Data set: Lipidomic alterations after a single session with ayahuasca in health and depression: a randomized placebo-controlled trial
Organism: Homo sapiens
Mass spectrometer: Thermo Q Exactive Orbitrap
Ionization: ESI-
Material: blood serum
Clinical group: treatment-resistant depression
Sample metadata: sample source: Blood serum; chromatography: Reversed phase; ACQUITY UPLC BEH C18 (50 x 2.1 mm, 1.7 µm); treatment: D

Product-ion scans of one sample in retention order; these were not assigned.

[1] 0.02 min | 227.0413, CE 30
strong (>30%): 59.0138
weak (<5%): 167.0200

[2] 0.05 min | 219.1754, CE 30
strong (>30%): 219.1753
medium (5-30%): 59.0138 174.9924
weak (<5%): 60.0172 61.9883 154.9470 172.9578 175.9952 178.9857 217.0025

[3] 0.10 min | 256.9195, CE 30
strong (>30%): 82.9542 255.2331
medium (5-30%): 80.9169 84.9512
weak (<5%): 154.9471 255.1974

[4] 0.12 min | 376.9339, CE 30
strong (>30%): 124.9914 226.9869
medium (5-30%): 59.0138 82.9542 96.9601 208.9758 227.9869 317.0370 318.0375
weak (<5%): 210.9556

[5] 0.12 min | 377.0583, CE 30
strong (>30%): 124.9914 226.9869
medium (5-30%): 82.9540 96.9601 208.9763 227.9873 317.0368 318.0364
weak (<5%): 59.0138 244.9966

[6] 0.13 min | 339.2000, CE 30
strong (>30%): 339.1997
medium (5-30%): 82.9542 84.9512 88.9880 183.0121
weak (<5%): 59.0137 84.9252 91.9186 124.9909 184.0178

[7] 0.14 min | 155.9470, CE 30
strong (>30%): 59.0138
medium (5-30%): 96.9601 155.9470
weak (<5%): 113.0608

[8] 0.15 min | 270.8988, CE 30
strong (>30%): 59.0138 96.9601
medium (5-30%): 94.9808 116.9285 210.9049 232.9243 252.9153 269.2132 269.2487
weak (<5%): 270.8999

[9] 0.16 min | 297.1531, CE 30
strong (>30%): 59.0138 124.9914 297.1529
medium (5-30%): 239.0593
weak (<5%): 82.9541 96.9601 183.0118

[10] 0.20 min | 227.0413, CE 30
strong (>30%): 59.0138

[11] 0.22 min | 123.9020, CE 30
strong (>30%): 96.9601
medium (5-30%): 123.9020

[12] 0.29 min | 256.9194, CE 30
strong (>30%): 82.9542 255.2330
medium (5-30%): 80.9168 84.9512 154.9474
weak (<5%): 172.9581 196.9935 255.1979

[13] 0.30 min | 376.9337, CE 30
strong (>30%): 124.9914 226.9868
medium (5-30%): 59.0138 82.9541 96.9599 208.9765 227.9872 317.0372 318.0374
weak (<5%): 61.9883

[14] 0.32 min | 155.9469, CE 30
strong (>30%): 59.0138
medium (5-30%): 96.9600 155.9469

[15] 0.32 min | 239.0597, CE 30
strong (>30%): 59.0138 61.9883 149.0095 223.0284 239.0593
medium (5-30%): 96.9601 167.0199 194.9811 195.1391 224.0291

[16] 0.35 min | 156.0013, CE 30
strong (>30%): 59.0138
medium (5-30%): 96.9600

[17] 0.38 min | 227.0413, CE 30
strong (>30%): 59.0138
weak (<5%): 60.0172 167.0201

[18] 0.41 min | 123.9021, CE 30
strong (>30%): 96.9601
medium (5-30%): 123.9020

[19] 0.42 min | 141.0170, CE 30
strong (>30%): 59.0138

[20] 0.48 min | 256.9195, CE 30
strong (>30%): 82.9541 255.2330
medium (5-30%): 84.9512 154.9473 172.9576
weak (<5%): 173.9572 196.9944 255.1985

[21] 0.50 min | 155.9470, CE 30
strong (>30%): 59.0138
medium (5-30%): 155.9469
weak (<5%): 60.0171 94.9805

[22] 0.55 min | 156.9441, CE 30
strong (>30%): 59.0138 154.9474
medium (5-30%): 156.9434
weak (<5%): 60.0171 113.0971

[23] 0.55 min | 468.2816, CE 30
strong (>30%): 59.0138 61.9883 370.8686
medium (5-30%): 274.8805 292.8916
weak (<5%): 406.2898

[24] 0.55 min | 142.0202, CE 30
strong (>30%): 59.0138

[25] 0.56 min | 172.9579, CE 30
strong (>30%): 154.9473
medium (5-30%): 155.9468 172.9577

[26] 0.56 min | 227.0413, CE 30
strong (>30%): 59.0138
weak (<5%): 167.0200

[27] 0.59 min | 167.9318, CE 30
strong (>30%): 61.9883 76.9700 82.9542 149.0094
medium (5-30%): 84.9512 94.9806 125.0971 132.8677 134.8652 150.9887

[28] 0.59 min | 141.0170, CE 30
strong (>30%): 59.0138

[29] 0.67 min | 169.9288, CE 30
strong (>30%): 61.9883 82.9542 84.9512
medium (5-30%): 125.0971 150.9886
weak (<5%): 89.0243 111.0817 127.1126 134.8652 153.0924

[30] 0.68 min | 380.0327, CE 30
strong (>30%): 61.9883
medium (5-30%): 217.0032
weak (<5%): 84.9514 283.2664

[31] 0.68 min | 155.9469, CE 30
strong (>30%): 59.0138
medium (5-30%): 155.9467

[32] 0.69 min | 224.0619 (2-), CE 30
strong (>30%): 59.0138 96.9601 141.0169 224.0619
medium (5-30%): 123.9020 125.8998 225.7962 351.1624 352.1669
weak (<5%): 142.0202

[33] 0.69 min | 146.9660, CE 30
strong (>30%): 61.9883

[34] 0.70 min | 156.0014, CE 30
strong (>30%): 59.0138
weak (<5%): 60.0170

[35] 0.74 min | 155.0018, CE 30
strong (>30%): 96.9601 155.0019
medium (5-30%): 59.0138

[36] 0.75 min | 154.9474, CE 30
strong (>30%): 96.9601
medium (5-30%): 59.0138 154.9473

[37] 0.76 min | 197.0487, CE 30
strong (>30%): 59.0138 87.0035
medium (5-30%): 86.0071 96.9601 139.0072 160.8421 162.8392
weak (<5%): 98.9559 126.9048 197.0479

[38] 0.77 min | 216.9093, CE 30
strong (>30%): 59.0138 96.9601 215.0155
medium (5-30%): 154.9473 174.9923 199.9920
weak (<5%): 157.9937

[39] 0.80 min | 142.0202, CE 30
strong (>30%): 59.0138
weak (<5%): 60.0171

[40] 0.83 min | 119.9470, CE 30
strong (>30%): 61.9883
medium (5-30%): 59.0138

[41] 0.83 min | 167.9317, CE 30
strong (>30%): 61.9883 82.9542
medium (5-30%): 76.9700 84.9512 94.9808 124.0151 125.0969 149.0095 150.9888
weak (<5%): 96.0204

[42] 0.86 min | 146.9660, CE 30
strong (>30%): 61.9883

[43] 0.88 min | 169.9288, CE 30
strong (>30%): 89.0244
medium (5-30%): 61.9883 82.9542 84.9512
weak (<5%): 125.0971

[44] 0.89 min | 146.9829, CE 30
strong (>30%): 61.9883
weak (<5%): 89.0245

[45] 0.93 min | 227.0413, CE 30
strong (>30%): 59.0138
weak (<5%): 167.0199

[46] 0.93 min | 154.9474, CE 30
strong (>30%): 59.0138 154.9473
weak (<5%): 94.9805

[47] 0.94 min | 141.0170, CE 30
strong (>30%): 59.0138

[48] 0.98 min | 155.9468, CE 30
strong (>30%): 59.0138
medium (5-30%): 155.9465

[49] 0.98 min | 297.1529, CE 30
strong (>30%): 59.0138 217.0028 297.1530
medium (5-30%): 61.9883 154.9474 174.9921 183.0119 239.0596

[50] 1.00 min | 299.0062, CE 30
strong (>30%): 59.0138 217.0029
medium (5-30%): 174.9924 239.0593 297.1530 297.2427
weak (<5%): 154.9472

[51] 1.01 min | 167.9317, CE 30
strong (>30%): 61.9883 82.9541
medium (5-30%): 76.9700 84.9512 94.9806 125.0971 149.0094 150.9887
weak (<5%): 153.0067 167.9316

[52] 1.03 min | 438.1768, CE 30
strong (>30%): 59.0138 61.9883
medium (5-30%): 60.0172

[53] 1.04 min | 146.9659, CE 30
strong (>30%): 61.9883

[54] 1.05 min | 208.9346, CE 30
strong (>30%): 124.9913
medium (5-30%): 59.0138 61.9882 96.9603 124.0073 127.0014 154.9474 167.0203 172.9578 207.0125

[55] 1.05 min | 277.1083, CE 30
strong (>30%): 61.9883 277.1082
medium (5-30%): 59.0138 154.9472 171.0815 176.9293 180.0673 188.0839 194.9401 232.9245

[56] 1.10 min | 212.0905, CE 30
strong (>30%): 130.0873
medium (5-30%): 124.9915 131.0908
weak (<5%): 114.9363 174.9531 197.9915

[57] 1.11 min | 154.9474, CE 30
strong (>30%): 59.0138 154.9473

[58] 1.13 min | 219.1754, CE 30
strong (>30%): 219.1752
medium (5-30%): 59.0138
weak (<5%): 60.0172 135.0303 154.9471 156.9432 172.9580 174.9922 175.9954 217.0031

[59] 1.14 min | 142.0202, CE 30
strong (>30%): 59.0138

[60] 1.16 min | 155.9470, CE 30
strong (>30%): 59.0138
weak (<5%): 155.9469

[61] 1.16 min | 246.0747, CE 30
strong (>30%): 154.9473 164.0717
medium (5-30%): 59.0138 147.0449 155.9466 156.9435 165.0752 172.9578
weak (<5%): 226.9865

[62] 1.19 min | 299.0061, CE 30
strong (>30%): 59.0138 217.0029
medium (5-30%): 174.9924 297.1527 297.2439
weak (<5%): 239.0596

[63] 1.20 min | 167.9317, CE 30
strong (>30%): 61.9883 82.9542
medium (5-30%): 76.9700 84.9512 125.0972 149.0094
weak (<5%): 94.9807 150.9887 167.9315

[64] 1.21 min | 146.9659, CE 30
strong (>30%): 61.9883

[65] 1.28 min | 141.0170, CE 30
strong (>30%): 59.0138

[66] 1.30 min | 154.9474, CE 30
strong (>30%): 59.0138 154.9473
weak (<5%): 74.0247

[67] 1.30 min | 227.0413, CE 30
strong (>30%): 59.0138
medium (5-30%): 145.0618
weak (<5%): 167.0204

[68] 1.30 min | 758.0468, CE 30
strong (>30%): 61.9883
medium (5-30%): 59.0139

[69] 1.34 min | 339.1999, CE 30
strong (>30%): 339.1997
medium (5-30%): 183.0114
weak (<5%): 59.0137 61.9882 84.9512 172.9575 174.9922 255.9071 256.9039 337.2038

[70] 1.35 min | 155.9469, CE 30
strong (>30%): 59.0138

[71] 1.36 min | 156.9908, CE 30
strong (>30%): 59.0138
medium (5-30%): 154.9473
weak (<5%): 60.0172

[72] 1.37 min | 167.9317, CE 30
strong (>30%): 61.9883 82.9541
medium (5-30%): 76.9700 84.9512 125.0971 149.0094 150.9886
weak (<5%): 94.9806 167.9316

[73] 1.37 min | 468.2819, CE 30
strong (>30%): 59.0138 61.9883
medium (5-30%): 141.0169 370.8683
weak (<5%): 60.0171 406.2873

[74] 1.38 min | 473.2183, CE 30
strong (>30%): 59.0138
medium (5-30%): 392.8513
weak (<5%): 61.9882

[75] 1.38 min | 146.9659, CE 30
strong (>30%): 61.9883

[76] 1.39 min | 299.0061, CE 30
strong (>30%): 59.0138 217.0029
medium (5-30%): 174.9923 239.0599 297.1523 297.2452
weak (<5%): 232.9259

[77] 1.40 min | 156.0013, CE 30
strong (>30%): 59.0138

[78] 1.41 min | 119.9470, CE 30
strong (>30%): 61.9883
medium (5-30%): 59.0138
weak (<5%): 93.0345 119.9470

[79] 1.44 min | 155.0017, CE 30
strong (>30%): 59.0138

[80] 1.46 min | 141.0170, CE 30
strong (>30%): 59.0138

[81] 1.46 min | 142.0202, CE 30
strong (>30%): 59.0138

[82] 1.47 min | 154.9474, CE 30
strong (>30%): 59.0138 154.9473

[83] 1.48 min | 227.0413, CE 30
strong (>30%): 59.0138
weak (<5%): 167.0199

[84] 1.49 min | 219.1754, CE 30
strong (>30%): 219.1752
medium (5-30%): 59.0138
weak (<5%): 60.0169 61.9881 135.0298 154.9476 172.9578 174.9925 175.9960 217.0035

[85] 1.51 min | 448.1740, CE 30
strong (>30%): 61.9883

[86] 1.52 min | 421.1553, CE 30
strong (>30%): 59.0137 61.9883 339.1994 421.1544
medium (5-30%): 100.0968 194.9402 205.9351 254.9060 256.9028 379.4107

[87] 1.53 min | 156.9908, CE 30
strong (>30%): 59.0138
medium (5-30%): 154.9472

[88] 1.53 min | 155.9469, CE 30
strong (>30%): 59.0138

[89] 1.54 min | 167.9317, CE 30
strong (>30%): 61.9883 82.9541
medium (5-30%): 76.9700 84.9511 125.0970 149.0094
weak (<5%): 94.9806 150.9888 167.9318

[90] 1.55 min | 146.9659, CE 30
strong (>30%): 61.9883

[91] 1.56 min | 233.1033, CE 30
strong (>30%): 154.9473 172.9578 214.9140 217.0720 233.1034
medium (5-30%): 149.0094 215.9135 216.9106 218.0732
weak (<5%): 155.9471

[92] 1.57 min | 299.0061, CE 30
strong (>30%): 59.0138 217.0028
medium (5-30%): 174.9924 239.0596 297.1526 297.2442
weak (<5%): 218.0076

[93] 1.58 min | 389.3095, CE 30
strong (>30%): 59.0138
medium (5-30%): 61.9883 299.0257
weak (<5%): 141.0170

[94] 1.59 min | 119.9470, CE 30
strong (>30%): 61.9883
medium (5-30%): 59.0138
weak (<5%): 93.0346

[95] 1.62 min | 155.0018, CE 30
strong (>30%): 59.0138

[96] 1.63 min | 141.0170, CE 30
strong (>30%): 59.0138

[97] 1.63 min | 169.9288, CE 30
strong (>30%): 61.9883 82.9542 84.9512
medium (5-30%): 125.0971
weak (<5%): 89.0245

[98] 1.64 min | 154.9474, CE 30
strong (>30%): 59.0138 154.9473

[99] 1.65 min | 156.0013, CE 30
strong (>30%): 59.0138

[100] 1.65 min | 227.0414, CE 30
strong (>30%): 59.0138
weak (<5%): 167.0201
